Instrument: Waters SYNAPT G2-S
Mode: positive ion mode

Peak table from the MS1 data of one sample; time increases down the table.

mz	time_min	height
173.0780	5.72	4.5e2
117.9339	5.76	7.3e2
97.9681	5.76	7.0e2
555.2534	5.76	4.8e2
239.1017	5.79	5.0e2
118.0853	5.79	3.5e2
137.9865	5.82	1.1e3
477.2069	5.82	4.2e2
124.9633	5.82	3.5e2
207.0637	5.85	4.1e2
108.9608	5.85	3.9e2
201.9534	5.85	3.4e2
156.8903	5.85	2.1e2
158.9600	5.88	8.5e2
539.2803	5.88	7.8e2
171.1478	5.91	3.5e2
309.0600	5.94	4.2e2
125.9850	5.94	3.6e2
257.8857	5.94	2.5e2
239.0871	5.94	2.1e2
528.2589	5.94	2.0e2
71.9287	5.97	2.6e2
138.9714	5.97	1.7e2
649.2619	5.99	6.1e2
655.7032	5.99	3.4e2
201.8853	5.99	3.4e2
991.5614	5.99	3.4e2
233.1884	6.04	5.1e2
94.9650	6.04	2.5e2
846.1277	6.06	3.6e2
154.9645	6.09	1.2e3
359.2001	6.14	1.1e3
206.9715	6.14	9.7e2
144.9802	6.14	7.1e2
191.9381	6.14	5.6e2
331.2065	6.14	3.0e2
196.9104	6.14	2.0e2
219.1729	6.17	6.4e2
413.3020	6.17	3.2e2
213.8869	6.17	3.0e2
99.9345	6.20	3.8e2
431.3129	6.20	3.0e2
123.0435	6.20	1.6e2
234.9852	6.20	1.2e2
140.0672	6.22	6.3e2
475.2474	6.22	5.5e2
236.1602	6.25	7.7e2
183.1918	6.25	3.0e2
239.0871	6.25	2.3e2
216.8600	6.25	2.1e2
1034.5531	6.28	4.7e2
161.1311	6.28	2.4e2
233.1876	6.31	5.9e2
261.1299	6.31	3.1e2
252.1552	6.31	1.6e2
173.0774	6.33	4.0e2
102.0122	6.33	3.4e2
243.8840	6.33	2.5e2
138.9634	6.33	2.5e2
185.1128	6.33	2.1e2
99.9682	6.38	3.8e2
257.1329	6.38	3.3e2
290.8552	6.38	2.9e2
118.0645	6.38	2.8e2
151.9210	6.38	2.8e2
97.9617	6.38	2.8e2
213.1102	6.38	2.6e2
285.1651	6.38	2.5e2
257.8861	6.38	2.2e2
138.9719	6.38	2.2e2
77.0384	6.40	2.5e2
156.8888	6.45	3.0e2
159.1151	6.45	2.2e2
243.1182	6.45	2.0e2
270.9630	6.45	1.7e2
218.1518	6.47	3.9e2
277.0804	6.47	3.2e2
114.9701	6.47	2.9e2
196.9107	6.47	2.2e2
105.0327	6.50	1.0e3
215.1239	6.50	6.6e2
239.0886	6.50	2.2e2
229.8914	6.52	3.4e2
268.9073	6.52	2.8e2
110.9599	6.52	2.0e2
353.0468	6.52	1.6e2
97.9903	6.52	1.2e2
371.2005	6.55	8.1e2
280.0945	6.55	7.5e2
145.9289	6.55	4.2e2
140.9952	6.55	1.6e2
255.1173	6.55	1.4e2
237.1451	6.55	1.1e2
503.1822	6.57	8.1e2
919.6941	6.57	3.9e2
299.1460	6.57	2.5e2
193.9168	6.57	2.2e2
82.0130	6.57	1.4e2
208.9419	6.59	4.6e2
307.8570	6.59	3.2e2
